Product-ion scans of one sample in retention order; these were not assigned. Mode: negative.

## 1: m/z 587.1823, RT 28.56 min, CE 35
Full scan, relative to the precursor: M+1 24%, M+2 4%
543.2217 (100.0)
544.2397 (56.8)
248.8848 (19.8)
293.1298 (15.3)
250.0075 (9.6)
569.3860 (8.3)
484.2193 (7.9)
293.9598 (6.2)
502.2927 (4.9)
483.4572 (4.2)

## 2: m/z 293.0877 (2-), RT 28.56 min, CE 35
249.0663 (100.0)
275.1414 (24.3)
171.1931 (19.6)
203.1716 (13.8)
233.3665 (12.5)
97.0523 (9.4)
161.3129 (8.5)
251.0359 (8.5)
197.0283 (6.8)
210.9153 (5.9)
221.2663 (5.0)
128.6054 (4.3)

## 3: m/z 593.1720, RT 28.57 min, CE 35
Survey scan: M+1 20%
292.7041 (100.0)
299.0954 (89.1)
249.0048 (88.8)
548.6713 (54.4)
413.1947 (22.4)
574.1862 (13.4)
515.5007 (11.6)
575.4216 (10.7)
254.9631 (9.5)
507.3528 (9.0)
431.3749 (7.0)
421.1544 (6.6)
547.4951 (6.6)
532.1203 (6.1)

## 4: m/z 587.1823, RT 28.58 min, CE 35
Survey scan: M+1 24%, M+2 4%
545.2617 (100.0)
544.2159 (89.3)
294.0000 (46.8)
251.1318 (35.3)
292.7924 (24.9)
502.2260 (24.3)
250.1277 (22.9)
294.8910 (22.7)
539.0469 (18.4)
571.4155 (18.3)
248.9006 (13.7)
543.3152 (11.5)
539.9955 (10.9)
485.4033 (8.0)

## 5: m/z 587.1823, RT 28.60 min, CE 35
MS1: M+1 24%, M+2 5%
545.1536 (100.0)
544.2147 (86.0)
294.8400 (38.4)
292.6778 (34.7)
249.0650 (25.0)
251.1255 (17.0)
294.0783 (16.2)
473.3455 (14.8)
453.0930 (12.9)
213.0123 (11.0)
457.0303 (10.4)
428.2365 (10.1)
207.1508 (8.5)
485.2451 (7.1)

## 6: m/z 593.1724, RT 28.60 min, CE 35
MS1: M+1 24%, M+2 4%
299.1056 (100.0)
292.7392 (88.9)
548.8581 (65.1)
249.0193 (44.4)
431.3517 (28.2)
575.3904 (23.7)
507.1972 (17.6)
547.9957 (15.6)
248.3136 (14.3)
413.3392 (10.7)
443.3591 (10.6)
291.8950 (9.4)
472.0568 (7.2)
574.1663 (7.1)

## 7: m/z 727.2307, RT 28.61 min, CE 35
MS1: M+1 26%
433.2634 (100.0)
709.3506 (8.5)
667.2425 (7.6)

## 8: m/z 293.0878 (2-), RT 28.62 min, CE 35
251.2142 (100.0)
139.1257 (54.0)
248.9815 (43.0)
277.2819 (36.6)
165.1146 (18.7)
137.1105 (16.7)
231.0162 (16.4)
117.0056 (16.1)
235.4334 (14.7)
215.1387 (13.7)
179.1923 (12.4)
211.2299 (11.7)
233.1332 (11.0)
147.0322 (7.2)

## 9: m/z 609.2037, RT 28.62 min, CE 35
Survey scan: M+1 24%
314.9728 (100.0)
270.9744 (36.5)
564.6720 (17.5)
228.9572 (13.6)
357.0064 (11.8)
521.1236 (10.4)
591.1683 (8.5)
407.2022 (6.8)
331.1089 (6.7)
565.3928 (6.4)
312.9297 (5.6)
447.3987 (4.2)

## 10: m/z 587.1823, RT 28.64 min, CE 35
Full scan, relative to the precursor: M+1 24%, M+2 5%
545.2388 (100.0)
248.8916 (76.0)
292.8981 (75.4)
503.2369 (60.9)
250.2890 (49.2)
251.0276 (36.1)
293.8364 (31.2)
309.2094 (24.8)
335.2336 (21.7)
559.4006 (20.5)
373.1945 (19.6)
453.2129 (15.6)
291.6837 (15.2)
213.0877 (13.5)

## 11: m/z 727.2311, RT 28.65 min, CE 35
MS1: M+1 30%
433.1963 (100.0)
709.2571 (13.0)
667.2756 (6.6)

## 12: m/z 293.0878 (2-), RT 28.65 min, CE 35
251.0345 (100.0)
249.0521 (52.7)
221.2059 (29.8)
265.3304 (22.6)
277.1153 (17.2)
139.1145 (16.7)
259.2424 (13.6)
267.1697 (11.3)
276.4955 (9.9)
358.5861 (9.3)
136.9971 (8.3)
129.2308 (7.4)
122.9793 (5.7)
147.0142 (5.2)

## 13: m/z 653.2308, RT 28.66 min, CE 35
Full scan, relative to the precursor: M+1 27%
568.2123 (100.0)
353.3551 (37.5)
610.1191 (26.3)
408.1750 (25.3)
453.8843 (21.6)
593.2131 (18.3)
250.2623 (17.2)
633.9641 (12.2)
354.4318 (12.0)
310.2110 (10.1)
508.4052 (9.3)
338.1860 (8.4)
535.2390 (7.7)
360.2484 (6.7)

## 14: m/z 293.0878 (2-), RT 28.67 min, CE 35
251.2420 (100.0)
213.2878 (58.3)
245.9999 (53.6)
139.0951 (41.5)
249.1866 (40.1)
247.3368 (29.3)
132.9383 (28.4)
165.3927 (27.5)
207.0089 (26.5)
277.1872 (26.5)
119.0355 (23.5)
141.1385 (21.6)
185.0809 (20.3)
248.5348 (19.2)

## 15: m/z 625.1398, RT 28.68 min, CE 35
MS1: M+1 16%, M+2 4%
330.9692 (100.0)
580.8533 (74.9)
536.8819 (63.6)
287.1342 (38.8)
372.8994 (24.4)
328.8868 (20.0)
346.8576 (14.1)
189.1575 (9.2)
581.5803 (7.2)
538.5590 (5.1)
579.9907 (4.7)
330.3608 (4.3)

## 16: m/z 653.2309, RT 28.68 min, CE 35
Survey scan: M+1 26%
568.2710 (100.0)
636.3073 (76.2)
610.0449 (61.1)
360.1247 (56.5)
446.1663 (53.8)
354.3187 (53.6)
193.1627 (31.4)
564.3376 (21.0)
536.1166 (15.8)
473.3947 (15.0)
610.6602 (14.4)
592.4080 (10.4)
593.7233 (10.1)
504.6552 (8.4)

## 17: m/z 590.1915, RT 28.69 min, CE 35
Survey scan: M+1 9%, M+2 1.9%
473.9103 (100.0)
528.0059 (45.9)
516.0687 (42.4)
331.9684 (40.0)
512.1036 (37.3)
496.3075 (36.9)
531.4593 (35.7)
457.2245 (33.4)
341.3155 (31.8)
207.2492 (31.2)
511.4520 (28.5)
266.3282 (22.8)
295.9592 (21.1)
506.2628 (20.5)

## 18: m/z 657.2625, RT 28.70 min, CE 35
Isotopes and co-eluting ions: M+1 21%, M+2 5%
363.0236 (100.0)
639.3381 (71.6)
469.4125 (20.0)
525.3514 (8.4)
249.0663 (8.2)
571.4304 (8.0)
361.2509 (7.9)
273.2775 (5.5)
381.1943 (5.2)
509.3857 (4.5)

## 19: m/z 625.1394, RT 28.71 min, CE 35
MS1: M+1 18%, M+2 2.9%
330.9108 (100.0)
580.9725 (66.0)
536.8597 (37.6)
287.2156 (24.7)
328.9228 (17.0)
372.7088 (16.1)
189.0784 (9.0)
347.2321 (7.1)
539.2969 (4.3)
537.5624 (4.2)

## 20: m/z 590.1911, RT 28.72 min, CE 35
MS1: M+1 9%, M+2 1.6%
503.9877 (100.0)
545.4059 (72.9)
296.1873 (72.3)
572.4010 (54.0)
486.2434 (45.0)
531.3693 (41.4)
544.3043 (37.4)
558.5083 (36.6)
512.0104 (25.8)
373.2877 (22.2)
251.8076 (13.8)

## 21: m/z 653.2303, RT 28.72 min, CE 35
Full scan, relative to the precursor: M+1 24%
568.1816 (100.0)
636.5159 (19.6)
610.3220 (19.6)
491.9731 (18.8)
608.4123 (11.8)
569.9867 (8.3)
566.2197 (8.1)
627.3522 (7.7)
543.2338 (7.3)
520.0815 (6.4)
549.3406 (5.7)
292.7294 (5.1)

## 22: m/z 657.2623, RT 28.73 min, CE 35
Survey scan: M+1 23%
639.2994 (100.0)
363.4230 (55.3)
570.3554 (51.6)
627.4863 (28.4)
613.2932 (24.0)
379.1719 (23.7)
383.3481 (22.1)
571.4666 (19.0)
525.2200 (16.7)
453.4821 (15.1)
523.5815 (13.3)
483.5014 (13.1)
503.8386 (11.2)
292.3162 (10.2)

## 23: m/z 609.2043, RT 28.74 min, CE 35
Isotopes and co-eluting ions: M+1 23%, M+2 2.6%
314.9556 (100.0)
270.9670 (71.3)
407.4017 (40.7)
579.3713 (34.4)
591.3781 (21.8)
520.9246 (20.8)
564.9112 (18.1)
357.1569 (12.2)
573.2492 (11.2)
521.5400 (9.7)
228.9583 (6.7)
372.8940 (6.6)
523.0124 (6.4)
313.2259 (6.3)

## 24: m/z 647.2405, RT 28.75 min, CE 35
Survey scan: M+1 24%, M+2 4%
630.2870 (100.0)
562.1140 (99.3)
249.1357 (90.7)
292.9507 (76.9)
604.2737 (76.1)
588.5007 (71.9)
514.3315 (55.2)
293.9923 (37.6)
631.0493 (30.5)
560.4544 (29.6)
386.0587 (25.8)
414.8707 (25.5)
526.5165 (25.0)
398.1006 (24.6)

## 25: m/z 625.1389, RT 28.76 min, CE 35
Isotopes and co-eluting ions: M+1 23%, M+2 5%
539.3510 (100.0)
537.0010 (95.8)
330.9952 (73.2)
511.2930 (70.7)
564.0750 (62.3)
580.7824 (33.0)
340.9128 (29.0)
405.1705 (25.4)
527.4252 (18.2)
361.3944 (15.8)
199.1252 (15.2)
329.0464 (14.7)
413.1835 (12.2)
606.5436 (12.2)

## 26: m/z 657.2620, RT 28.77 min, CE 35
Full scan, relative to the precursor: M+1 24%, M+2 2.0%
639.3455 (100.0)
571.1912 (37.7)
363.0767 (35.3)
449.0585 (33.3)
612.8058 (27.1)
274.9575 (20.0)
249.1381 (18.2)
551.0892 (13.0)
541.2781 (11.5)
292.7159 (9.0)
359.3339 (8.4)
543.4283 (7.8)
592.5112 (6.9)
619.3975 (6.6)

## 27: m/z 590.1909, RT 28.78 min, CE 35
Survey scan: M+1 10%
249.2434 (100.0)
354.3860 (93.3)
498.1335 (79.1)
250.1534 (59.8)
529.9423 (58.1)
544.1976 (57.2)
293.1608 (53.3)
547.9131 (49.7)
572.3408 (49.2)
295.0656 (48.1)
546.2637 (46.9)
227.1585 (43.8)
305.1712 (43.1)
545.4406 (39.3)

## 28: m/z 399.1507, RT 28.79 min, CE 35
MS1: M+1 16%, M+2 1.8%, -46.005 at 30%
353.1910 (100.0)

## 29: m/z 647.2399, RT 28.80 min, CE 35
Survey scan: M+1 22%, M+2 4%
604.3144 (100.0)
562.2734 (80.3)
631.2256 (36.8)
353.8585 (35.4)
630.3018 (31.6)
380.1235 (27.5)
248.7907 (24.4)
586.3240 (20.2)
559.5200 (20.1)
509.3632 (19.4)
293.7681 (18.3)
464.2498 (17.8)
435.3820 (12.8)
269.1416 (12.2)

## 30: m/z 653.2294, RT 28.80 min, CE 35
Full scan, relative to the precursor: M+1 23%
637.2629 (100.0)
569.3283 (68.8)
611.2227 (47.0)
361.3055 (42.9)
447.2131 (29.5)
600.4754 (17.6)
523.2272 (16.5)
292.7954 (15.8)
543.1435 (15.8)
636.4296 (15.0)
535.4481 (10.1)
625.5060 (5.9)
567.9111 (5.8)
623.3843 (5.3)

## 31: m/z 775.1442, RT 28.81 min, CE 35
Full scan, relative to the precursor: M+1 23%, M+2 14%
757.2977 (100.0)
741.2615 (56.5)
723.2648 (36.2)
645.2692 (32.1)
756.2805 (20.5)
611.3284 (16.8)
740.2408 (12.5)
739.2424 (10.5)
709.4100 (9.9)
722.3755 (8.8)
697.2033 (7.9)
691.2609 (7.3)
679.3441 (5.8)
644.1828 (5.4)

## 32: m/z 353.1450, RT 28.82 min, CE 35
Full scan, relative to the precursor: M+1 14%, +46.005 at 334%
221.0680 (100.0)
161.0503 (10.3)

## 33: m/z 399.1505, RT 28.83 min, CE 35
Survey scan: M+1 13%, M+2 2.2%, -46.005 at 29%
353.2115 (100.0)

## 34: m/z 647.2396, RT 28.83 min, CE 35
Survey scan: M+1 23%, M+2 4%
509.3111 (100.0)
604.0672 (77.7)
562.4858 (60.3)
630.3669 (35.2)
249.8487 (28.9)
477.3585 (24.7)
379.9070 (24.2)
354.3680 (24.2)
380.8798 (19.7)
456.0121 (17.8)
337.0788 (16.4)
561.8581 (15.2)
556.1032 (14.7)
502.3933 (14.6)

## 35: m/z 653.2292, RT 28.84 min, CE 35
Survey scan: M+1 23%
361.2274 (100.0)
569.2775 (26.1)
609.9329 (20.1)
509.0021 (14.3)
611.7368 (12.9)
566.4069 (10.7)
293.1523 (10.2)
637.5609 (10.1)
352.9896 (10.1)
636.1606 (7.7)
603.5239 (7.3)
422.6843 (6.7)
339.1864 (6.5)
479.2351 (6.4)

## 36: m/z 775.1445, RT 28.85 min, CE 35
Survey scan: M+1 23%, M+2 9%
757.3021 (100.0)
741.2670 (49.8)
723.3516 (36.7)
645.2349 (22.1)
611.3584 (16.8)
756.4513 (15.2)
740.4623 (12.5)
739.3245 (9.0)
709.3489 (8.8)
697.2980 (8.7)
722.6724 (7.8)
691.2512 (6.7)
679.3554 (5.4)
627.3577 (5.3)

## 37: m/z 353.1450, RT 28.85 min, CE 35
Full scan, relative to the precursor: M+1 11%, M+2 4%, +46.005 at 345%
221.0782 (100.0)
161.0284 (10.8)
307.1187 (4.4)

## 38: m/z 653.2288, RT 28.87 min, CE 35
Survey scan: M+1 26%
361.3086 (100.0)
637.1517 (52.4)
569.3380 (48.7)
611.7256 (36.7)
511.3353 (23.4)
473.4151 (17.5)
343.2946 (15.6)
610.8266 (11.6)
635.2061 (10.0)
535.4008 (9.8)
249.1468 (9.6)
465.1301 (9.4)
525.2597 (9.3)
275.1185 (9.0)

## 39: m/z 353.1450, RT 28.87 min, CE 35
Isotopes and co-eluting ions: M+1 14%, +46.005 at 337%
221.1224 (100.0)
161.0297 (8.5)

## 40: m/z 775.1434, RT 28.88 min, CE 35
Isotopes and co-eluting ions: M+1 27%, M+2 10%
757.2257 (100.0)
741.3542 (59.2)
723.3072 (39.9)
645.2745 (26.1)
611.2945 (20.3)
756.4947 (15.2)
709.2332 (12.6)
697.3931 (10.6)
679.3356 (10.2)
691.3160 (9.4)
740.4163 (9.1)
541.2441 (6.6)
579.2371 (6.1)
653.2852 (6.1)

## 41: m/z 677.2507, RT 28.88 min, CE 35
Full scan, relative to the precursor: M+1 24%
591.3703 (100.0)
383.1269 (37.5)
328.9517 (17.3)
347.2319 (15.2)
645.3819 (11.2)
539.3159 (10.9)
632.9306 (9.3)
515.0076 (8.9)
640.7779 (8.1)
382.0789 (8.1)
663.4182 (7.5)
333.1955 (7.0)
425.9838 (6.3)
511.2004 (6.0)

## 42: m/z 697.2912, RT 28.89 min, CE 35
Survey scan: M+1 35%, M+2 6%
403.2812 (100.0)
679.4114 (43.6)
611.3704 (30.7)
543.2231 (24.2)
337.2153 (21.9)
653.1484 (21.3)
285.3535 (20.4)
594.8195 (17.9)
677.5001 (13.1)
605.4803 (11.6)
343.2019 (10.3)
661.6382 (9.8)
591.0663 (9.1)
258.1959 (9.0)

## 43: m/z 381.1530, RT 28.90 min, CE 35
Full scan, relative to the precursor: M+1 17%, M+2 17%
363.2557 (100.0)
309.2158 (63.2)
147.0284 (50.5)
335.1460 (19.9)
291.2331 (17.6)
219.1117 (8.1)
321.1576 (4.2)

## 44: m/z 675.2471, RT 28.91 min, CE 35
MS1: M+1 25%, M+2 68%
593.4352 (100.0)
381.3812 (90.3)
351.0427 (79.8)
643.3661 (77.8)
585.3425 (74.7)
483.0896 (55.8)
656.9408 (53.9)
589.1573 (36.4)
499.2882 (34.2)
507.4382 (31.3)
639.3151 (30.2)
553.1468 (25.9)
545.0595 (24.0)
628.8312 (24.0)

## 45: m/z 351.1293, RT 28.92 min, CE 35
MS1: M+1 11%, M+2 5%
291.0919 (100.0)
189.0144 (94.9)
261.1140 (34.0)
170.9998 (13.9)
231.1198 (10.7)
333.1470 (4.0)

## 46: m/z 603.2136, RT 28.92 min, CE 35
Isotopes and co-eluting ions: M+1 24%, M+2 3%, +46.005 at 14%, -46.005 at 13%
309.1118 (100.0)
519.2784 (36.4)
359.1240 (26.1)
515.4572 (23.9)
567.2193 (22.3)
403.0602 (22.2)
427.2473 (20.0)
291.2011 (19.8)
453.3510 (19.1)
559.7108 (17.3)
529.1185 (12.1)
558.9940 (11.8)
341.0478 (9.9)
543.5972 (9.5)

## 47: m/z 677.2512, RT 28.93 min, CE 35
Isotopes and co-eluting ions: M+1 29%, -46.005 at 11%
591.3375 (100.0)
383.1246 (25.3)
347.2279 (22.9)
633.3455 (18.0)
511.1393 (12.7)
605.4309 (9.0)
549.1001 (8.8)
539.5430 (8.2)
579.0583 (7.0)
527.0421 (6.0)
528.0255 (5.7)
529.5243 (5.6)
466.3700 (5.3)
329.1740 (4.4)

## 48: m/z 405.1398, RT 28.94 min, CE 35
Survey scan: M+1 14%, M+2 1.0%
359.1371 (100.0)

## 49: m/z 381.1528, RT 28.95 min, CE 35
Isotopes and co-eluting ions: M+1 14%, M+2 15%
363.2487 (100.0)
309.2187 (66.9)
147.0109 (51.8)
291.2163 (18.3)
335.3054 (12.3)
219.1602 (7.0)
201.1255 (5.1)

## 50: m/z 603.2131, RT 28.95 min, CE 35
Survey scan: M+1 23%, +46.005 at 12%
513.6924 (100.0)
485.1827 (78.8)
559.0202 (72.7)
585.3716 (71.9)
514.9863 (60.3)
475.5341 (37.3)
471.5208 (34.0)
310.9765 (33.8)
308.8200 (33.3)
427.4567 (29.7)
573.4162 (23.1)
437.3547 (22.7)
317.2590 (22.0)
541.1208 (19.6)

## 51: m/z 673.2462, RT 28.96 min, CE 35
381.3195 (100.0)
513.1818 (83.0)
345.6893 (75.8)
657.2505 (72.1)
644.0432 (52.4)
483.5217 (50.3)
631.3107 (40.5)
384.4196 (39.1)
569.3973 (29.9)
335.2858 (29.8)
425.5135 (29.6)
350.8798 (27.4)
443.4332 (27.1)
589.3305 (26.0)

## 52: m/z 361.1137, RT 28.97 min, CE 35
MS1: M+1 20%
314.9481 (100.0)
153.0490 (45.0)
343.2203 (33.7)
160.9583 (30.5)
273.0691 (10.9)
317.2207 (9.7)
316.0599 (9.1)
207.0236 (7.0)
346.2522 (6.1)
301.1139 (4.9)
198.9316 (4.3)

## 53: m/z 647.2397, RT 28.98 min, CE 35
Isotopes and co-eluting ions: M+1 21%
353.1393 (100.0)
561.1470 (62.7)
602.7715 (23.3)
249.0651 (17.7)
508.2593 (16.6)
380.0389 (14.9)
629.3361 (13.4)
497.4520 (12.1)
248.2688 (8.9)
593.2866 (8.7)
507.0731 (8.0)
492.1805 (6.6)
337.0527 (6.6)
354.1288 (6.3)

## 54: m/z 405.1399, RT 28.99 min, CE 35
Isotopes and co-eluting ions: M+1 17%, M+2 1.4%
359.1638 (100.0)

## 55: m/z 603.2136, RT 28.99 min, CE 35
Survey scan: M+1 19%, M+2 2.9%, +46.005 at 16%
514.8896 (100.0)
559.1993 (75.1)
582.4843 (44.6)
584.5544 (43.3)
540.8948 (41.0)
513.4526 (20.8)
361.2725 (16.4)
309.1006 (12.2)
511.3678 (9.5)
465.0818 (7.7)

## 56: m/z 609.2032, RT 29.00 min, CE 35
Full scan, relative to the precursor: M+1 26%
590.8622 (100.0)
565.4493 (79.8)
573.1818 (52.5)
417.3005 (52.5)
564.5482 (39.9)
447.4347 (32.5)
407.3763 (31.0)
572.5280 (28.9)
387.1769 (27.4)
523.4108 (27.0)
493.3220 (24.9)
367.3882 (24.7)
547.1411 (24.2)
475.2487 (17.1)

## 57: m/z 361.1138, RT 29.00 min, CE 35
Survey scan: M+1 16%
314.8876 (100.0)
153.0349 (39.0)
343.1657 (24.4)
161.0937 (21.4)
317.0345 (11.9)
273.0778 (8.1)
199.2121 (5.5)
299.1008 (5.0)
207.1327 (4.4)

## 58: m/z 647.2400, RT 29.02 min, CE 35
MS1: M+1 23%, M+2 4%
353.2076 (100.0)
561.1594 (26.9)
629.3652 (25.7)
508.5929 (18.5)
248.8230 (13.8)
567.2351 (11.9)
485.0314 (10.1)
587.4194 (8.7)
603.3461 (7.8)
327.1320 (7.1)
309.3561 (6.8)
571.5923 (6.7)
221.0505 (6.1)
441.4086 (5.6)

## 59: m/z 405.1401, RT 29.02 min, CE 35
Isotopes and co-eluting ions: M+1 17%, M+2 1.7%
359.1495 (100.0)

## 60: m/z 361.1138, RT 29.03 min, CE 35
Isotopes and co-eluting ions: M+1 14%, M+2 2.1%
315.0235 (100.0)
153.0177 (38.3)
343.1126 (36.5)
160.9021 (19.8)
317.1429 (15.2)
273.1352 (14.3)
206.9672 (11.4)
181.1029 (9.4)
299.0746 (8.2)
231.2848 (4.9)
342.1542 (4.5)
313.2160 (4.5)
253.2423 (4.4)

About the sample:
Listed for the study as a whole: Petroselinum crispum, blank sample
MS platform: LTQ-FT (Thermo Fisher Scientific)
Sample: treatment: cultivation shelf grown, 15N labeled; tissue: shoot; organism: Petroselinum crispum; cultivar: Paramount
Dataset: LC-MS analysis of parsley
